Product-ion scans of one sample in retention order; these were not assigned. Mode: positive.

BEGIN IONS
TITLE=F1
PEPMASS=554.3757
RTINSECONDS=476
517.3287 2
551.3557 1
551.6332 1
554.3746 100
END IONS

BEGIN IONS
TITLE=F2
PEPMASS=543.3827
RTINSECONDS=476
59.0516 26
117.0908 100
175.1327 37
273.1640 31
313.2034 45
331.2114 40
389.2577 36
447.3023 54
505.3436 36
541.3289 58
543.3857 29
END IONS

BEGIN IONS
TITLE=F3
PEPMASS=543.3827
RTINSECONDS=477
81.0318 50
117.0901 75
175.1346 54
255.1560 39
313.2043 68
331.2075 50
371.2300 37
389.2535 100
390.2583 42
447.2942 79
505.3482 80
506.3326 39
540.3572 46
541.3611 37
END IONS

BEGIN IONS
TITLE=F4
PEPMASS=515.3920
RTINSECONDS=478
397.2929 2
513.3568 10
515.3936 100
END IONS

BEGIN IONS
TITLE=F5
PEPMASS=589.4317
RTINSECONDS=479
411.3649 100
412.3687 25
429.3783 5
589.4341 26
END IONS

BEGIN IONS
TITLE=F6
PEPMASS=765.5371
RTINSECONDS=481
449.3033 13
450.3117 6
729.3945 4
762.4705 3
765.5396 100
END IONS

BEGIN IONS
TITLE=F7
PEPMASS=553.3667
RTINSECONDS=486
437.2417 4
495.2641 4
550.3844 23
550.6304 26
551.3462 8
551.6383 15
553.3682 100
END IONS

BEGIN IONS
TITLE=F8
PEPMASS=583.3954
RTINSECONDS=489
365.1330 1
580.3738 1
581.2991 2
581.4223 1
583.3956 100
END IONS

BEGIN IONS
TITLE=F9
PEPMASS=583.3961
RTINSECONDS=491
90.9767 1
365.1371 1
451.2383 1
463.2117 1
581.2942 2
581.3672 1
583.3954 100
END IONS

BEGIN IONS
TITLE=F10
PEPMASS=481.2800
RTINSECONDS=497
351.1367 2
425.2169 17
426.2227 3
479.3426 4
481.2792 100
END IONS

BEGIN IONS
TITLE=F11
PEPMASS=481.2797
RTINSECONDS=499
163.0761 3
425.2181 13
426.2315 3
479.2636 9
481.2793 100
END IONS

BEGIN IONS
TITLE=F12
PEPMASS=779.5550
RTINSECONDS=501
149.0633 3
337.1073 6
776.5165 4
779.5542 100
END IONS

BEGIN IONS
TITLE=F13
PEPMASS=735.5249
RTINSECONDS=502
365.1314 2
395.2390 4
732.4727 3
733.4726 2
733.5203 3
735.5264 100
END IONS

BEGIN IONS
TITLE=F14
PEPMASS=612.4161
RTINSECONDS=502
317.1779 3
609.3453 12
609.4200 3
610.3405 5
612.4166 100
END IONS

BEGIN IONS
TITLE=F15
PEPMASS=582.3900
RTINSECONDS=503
180.9927 6
216.9864 5
262.9973 19
579.4000 8
580.3479 5
582.3845 100
END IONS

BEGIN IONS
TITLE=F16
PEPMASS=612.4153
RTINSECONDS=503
259.0341 1
269.1363 2
275.0320 1
283.2628 3
315.0979 2
317.1749 2
318.1734 1
351.1452 1
543.2524 1
609.3445 6
610.3480 3
612.4149 100
END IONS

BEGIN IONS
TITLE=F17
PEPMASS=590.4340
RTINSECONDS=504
87.0424 7
117.0919 11
143.0324 13
157.1207 5
171.0300 13
175.1348 7
227.0941 5
233.0929 11
295.1473 8
323.1459 12
379.2165 19
380.2228 7
397.2193 22
533.2522 10
587.3283 9
587.4173 100
588.4210 30
590.4326 6
END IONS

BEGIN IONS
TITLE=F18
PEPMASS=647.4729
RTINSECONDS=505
337.1056 5
338.1096 1
612.4120 2
612.9199 2
645.4197 2
647.4728 100
END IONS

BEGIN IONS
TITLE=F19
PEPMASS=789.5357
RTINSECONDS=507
184.0744 4
337.1081 1
365.1408 1
535.3456 1
551.3245 1
786.4544 1
786.4991 1
787.4379 2
787.5416 1
787.9559 1
789.5375 100
END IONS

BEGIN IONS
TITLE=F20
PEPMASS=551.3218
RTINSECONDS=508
393.1873 1
421.1829 1
449.2536 12
450.2600 4
451.2678 6
452.2712 1
477.2495 11
478.2528 3
493.2450 2
495.2561 5
496.2615 2
549.3057 5
549.3746 1
551.3210 100
END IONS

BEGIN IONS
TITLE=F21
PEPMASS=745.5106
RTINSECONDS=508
184.0730 1
743.4160 2
743.4839 1
745.5095 100
END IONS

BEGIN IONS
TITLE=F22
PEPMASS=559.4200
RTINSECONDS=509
133.0868 2
519.3053 1
557.3973 1
559.4214 100
END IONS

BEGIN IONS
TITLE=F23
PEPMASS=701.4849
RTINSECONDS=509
419.2245 1
698.4196 1
699.3969 1
699.4741 1
701.4844 100
END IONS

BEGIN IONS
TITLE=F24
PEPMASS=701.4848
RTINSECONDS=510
701.4847 100
END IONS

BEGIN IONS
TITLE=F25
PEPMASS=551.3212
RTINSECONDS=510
421.1874 4
449.2557 17
450.2553 4
451.2673 9
452.2732 3
477.2506 15
478.2506 7
495.2546 4
549.3165 5
549.3721 5
551.3227 100
END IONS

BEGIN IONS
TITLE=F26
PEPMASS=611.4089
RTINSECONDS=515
317.1764 7
609.3376 25
611.4054 100
END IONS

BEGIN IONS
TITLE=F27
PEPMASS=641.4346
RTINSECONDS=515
283.2629 2
337.1073 1
638.3988 1
639.3820 1
639.4401 2
641.4359 100
END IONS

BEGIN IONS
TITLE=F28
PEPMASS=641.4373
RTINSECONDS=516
283.2661 1
311.2934 2
325.1998 1
639.3118 1
639.4210 1
639.8956 1
641.4373 100
END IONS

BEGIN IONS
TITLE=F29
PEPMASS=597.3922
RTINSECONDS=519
574.8994 3
594.3464 3
594.3909 3
595.4171 4
597.3932 100
END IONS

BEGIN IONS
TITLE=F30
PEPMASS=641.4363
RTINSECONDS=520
311.2943 1
325.1994 1
337.1024 1
639.4168 1
641.4358 100
END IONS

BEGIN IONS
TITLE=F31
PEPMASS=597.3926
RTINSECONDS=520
261.1284 5
574.3872 10
574.8978 3
595.3188 3
595.4270 3
597.3931 100
END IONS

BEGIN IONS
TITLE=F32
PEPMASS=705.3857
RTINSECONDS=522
365.1288 16
649.3101 14
651.3477 12
702.4762 12
702.5175 15
703.4951 40
705.3849 100
END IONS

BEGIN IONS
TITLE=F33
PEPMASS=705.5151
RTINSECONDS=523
702.4644 3
703.4963 3
705.5146 100
END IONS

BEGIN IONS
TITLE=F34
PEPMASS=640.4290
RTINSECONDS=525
311.2986 2
325.1997 2
591.3885 1
637.4308 2
640.4294 100
END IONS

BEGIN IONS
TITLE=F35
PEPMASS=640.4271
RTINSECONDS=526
184.8906 2
325.1981 2
637.4440 2
640.4286 100
END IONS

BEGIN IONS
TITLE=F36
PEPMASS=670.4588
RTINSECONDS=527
365.1335 3
667.3913 6
667.4485 3
667.5143 7
667.8877 3
668.4977 2
670.4575 100
END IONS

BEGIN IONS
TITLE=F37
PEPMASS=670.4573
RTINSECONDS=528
401.2332 1
667.3895 3
667.4421 3
667.5074 3
667.8845 1
668.4088 1
668.5102 1
670.4557 100
END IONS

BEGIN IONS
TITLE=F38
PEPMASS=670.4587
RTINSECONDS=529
667.3819 1
667.5131 1
668.3875 1
670.4586 100
END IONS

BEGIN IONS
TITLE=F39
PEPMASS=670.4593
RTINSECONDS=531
667.4995 1
670.4590 100
END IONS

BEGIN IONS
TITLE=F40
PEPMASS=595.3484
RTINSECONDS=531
409.1510 1
465.2110 4
466.2150 2
483.2227 2
521.2739 1
539.2854 11
540.2906 3
593.3586 1
595.3496 100
END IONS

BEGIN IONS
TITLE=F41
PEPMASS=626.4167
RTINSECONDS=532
393.9748 2
476.9988 3
477.9924 3
478.9938 3
540.0174 2
541.0106 9
542.0114 2
559.0204 3
603.4144 2
603.9215 2
622.0342 5
623.0360 100
624.0376 24
626.4133 47
END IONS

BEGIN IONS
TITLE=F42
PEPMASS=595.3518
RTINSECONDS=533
337.1078 6
391.2144 7
437.2164 5
463.2047 5
465.2466 6
481.2136 6
493.2500 8
537.2729 25
538.2740 8
539.2838 11
540.2850 6
593.3340 100
593.4167 9
593.7031 6
595.3488 85
END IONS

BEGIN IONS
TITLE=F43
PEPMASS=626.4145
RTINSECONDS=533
477.9941 3
478.9892 2
540.0070 2
541.0169 8
559.0265 4
603.4094 4
622.0382 4
623.0357 100
623.4832 2
624.0386 18
626.4139 29
END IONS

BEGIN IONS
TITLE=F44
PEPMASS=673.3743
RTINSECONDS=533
407.2066 3
669.9535 2
670.4593 100
670.9612 82
671.4623 35
673.3744 7
END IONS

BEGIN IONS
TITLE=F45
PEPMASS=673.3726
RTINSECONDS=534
407.2087 9
408.2108 2
669.9523 6
670.4583 100
670.9594 83
671.4624 36
673.3743 17
END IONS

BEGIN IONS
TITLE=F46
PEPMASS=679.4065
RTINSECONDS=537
337.1089 11
365.1372 16
623.3403 10
676.4377 4
676.9354 4
677.4486 9
679.4056 100
END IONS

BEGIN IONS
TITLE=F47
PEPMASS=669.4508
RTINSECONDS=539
169.0150 1
311.2953 4
365.1342 2
666.4474 2
666.5024 2
666.6414 2
666.7712 2
667.0828 4
667.4487 3
667.5029 2
669.4486 100
END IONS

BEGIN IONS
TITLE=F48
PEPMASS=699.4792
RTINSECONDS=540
184.0676 2
401.2287 1
501.3314 1
696.4497 1
697.4701 2
699.4789 100
END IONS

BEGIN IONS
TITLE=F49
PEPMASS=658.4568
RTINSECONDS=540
115.0761 27
184.8881 5
387.2401 6
633.4379 7
637.3956 5
655.4333 100
655.9366 62
656.0279 5
656.4397 41
656.9387 16
END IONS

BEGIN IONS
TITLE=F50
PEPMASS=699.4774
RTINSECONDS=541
184.0721 2
349.1861 1
664.4390 2
696.4297 1
697.4951 1
697.9514 1
699.4774 100
END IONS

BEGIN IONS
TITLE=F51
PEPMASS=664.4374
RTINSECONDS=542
231.1399 5
311.2927 17
661.4680 7
662.4698 5
664.4390 100
END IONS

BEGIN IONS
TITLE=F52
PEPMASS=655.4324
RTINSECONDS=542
337.1060 4
338.1054 3
603.4153 2
632.4338 6
632.9304 5
633.4344 3
652.0768 2
652.4349 3
653.4401 2
655.4334 100
END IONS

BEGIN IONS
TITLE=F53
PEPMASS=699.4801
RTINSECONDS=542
184.0745 1
696.4730 1
697.4629 1
699.4783 100
END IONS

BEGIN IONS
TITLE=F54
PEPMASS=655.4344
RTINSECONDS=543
337.1067 2
338.1085 3
379.2414 1
603.4000 2
620.4069 4
620.9176 2
632.4445 4
632.9402 5
651.9195 2
652.4421 1
653.4451 1
655.4322 100
END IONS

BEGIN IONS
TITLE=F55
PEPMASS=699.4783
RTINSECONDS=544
184.0736 1
699.4783 100
END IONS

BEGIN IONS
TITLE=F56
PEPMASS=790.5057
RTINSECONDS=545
184.0727 17
337.1062 2
787.5202 3
787.5567 3
790.5067 100
END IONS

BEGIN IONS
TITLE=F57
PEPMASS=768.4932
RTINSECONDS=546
177.1184 2
726.4547 2
768.4937 100
END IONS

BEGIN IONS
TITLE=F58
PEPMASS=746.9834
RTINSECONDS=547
184.0726 11
743.5189 3
744.5349 3
745.4587 3
746.9827 100
END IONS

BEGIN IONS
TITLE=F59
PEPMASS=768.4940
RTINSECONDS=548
85.1010 3
765.5409 2
766.4968 2
768.4947 100
END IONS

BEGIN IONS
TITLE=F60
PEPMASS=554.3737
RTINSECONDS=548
317.1681 5
550.6422 7
551.3314 5
551.3892 5
551.6362 58
552.3279 8
552.6363 30
554.3723 100
END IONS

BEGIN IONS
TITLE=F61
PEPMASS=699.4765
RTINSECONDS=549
97.0649 1
184.0727 5
262.8356 1
447.2910 1
648.4429 1
696.4916 1
697.4792 1
697.5225 1
699.4767 100
END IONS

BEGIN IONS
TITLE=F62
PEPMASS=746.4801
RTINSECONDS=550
184.0741 3
680.4489 2
746.4804 100
END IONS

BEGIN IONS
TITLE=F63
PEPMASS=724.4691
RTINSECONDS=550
284.8227 2
337.1018 2
593.3293 6
621.3244 6
721.5276 2
722.4678 2
724.4695 100
END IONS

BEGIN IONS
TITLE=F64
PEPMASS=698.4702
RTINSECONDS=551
184.0741 4
698.4710 100
END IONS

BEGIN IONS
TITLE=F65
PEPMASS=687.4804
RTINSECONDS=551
115.0768 16
117.0932 4
173.1198 6
184.0779 3
231.1594 6
311.1841 8
329.1981 7
387.2368 10
389.2477 4
445.2791 8
446.2798 4
503.3232 7
561.3651 4
661.4558 7
684.4549 100
684.9580 90
685.4544 32
685.9562 18
END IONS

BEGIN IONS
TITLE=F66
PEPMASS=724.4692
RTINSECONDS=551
146.0947 2
337.1024 2
519.2568 2
593.3320 3
621.3224 5
622.3290 3
667.3448 2
720.9626 2
721.4302 2
722.4924 3
724.4668 100
END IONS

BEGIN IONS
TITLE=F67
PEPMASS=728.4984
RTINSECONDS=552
184.0719 1
724.9690 11
725.4745 9
725.5601 1
725.6422 1
725.9680 4
726.4705 1
728.4987 100
END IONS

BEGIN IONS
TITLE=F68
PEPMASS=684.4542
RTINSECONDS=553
115.0752 1
284.8163 1
387.2394 2
446.2898 1
632.4240 2
661.4568 5
661.9600 4
680.4324 1
680.9423 20
681.4426 17
681.9509 5
684.4537 100
END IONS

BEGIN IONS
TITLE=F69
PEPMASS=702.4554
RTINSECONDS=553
115.0755 2
117.0923 2
137.1082 2
157.1229 2
175.1352 2
184.0736 38
184.8897 3
185.0774 3
233.1743 3
331.1728 2
337.1106 3
365.1348 2
698.9713 15
699.4797 35
699.9791 25
700.4839 15
702.4528 100
END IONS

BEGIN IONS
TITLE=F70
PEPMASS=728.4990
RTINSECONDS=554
724.9698 1
725.4758 1
728.4985 100
END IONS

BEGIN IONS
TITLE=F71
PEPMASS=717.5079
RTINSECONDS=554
117.0914 100
157.1024 25
175.1331 59
186.1240 27
215.1476 21
233.1755 31
313.2008 24
331.2106 45
389.2520 97
447.2948 87
448.2917 24
505.3373 66
563.3783 53
564.3826 24
621.4205 56
622.4256 20
679.4628 47
680.4736 29
END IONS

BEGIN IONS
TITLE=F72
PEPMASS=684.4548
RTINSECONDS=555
115.0764 1
658.4340 1
661.4517 5
661.9531 7
662.4540 4
662.9541 1
680.9433 23
681.4444 15
681.9445 5
682.4426 1
684.4534 100
END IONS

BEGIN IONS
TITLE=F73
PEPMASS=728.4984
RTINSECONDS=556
724.9645 1
725.4777 1
728.4988 100
END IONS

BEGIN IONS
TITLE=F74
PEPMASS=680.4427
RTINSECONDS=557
184.8915 7
337.1064 21
365.1371 34
366.1401 6
661.4567 14
661.9502 10
677.4565 8
680.4405 100
END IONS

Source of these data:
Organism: Homo sapiens
MS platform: maXis
Study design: Pregnant participants took a probiotic supplement intended to promote a vaginal microbiome associated with lower risk of spontaneous preterm birth. Vaginal swabs, rectal swabs and urine were collected before and after supplementation and profiled by untargeted LC-MS/MS.
Method: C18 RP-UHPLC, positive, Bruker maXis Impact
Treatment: after probiotic supplement
Material: vaginal swab
Clinical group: pregnant
Study: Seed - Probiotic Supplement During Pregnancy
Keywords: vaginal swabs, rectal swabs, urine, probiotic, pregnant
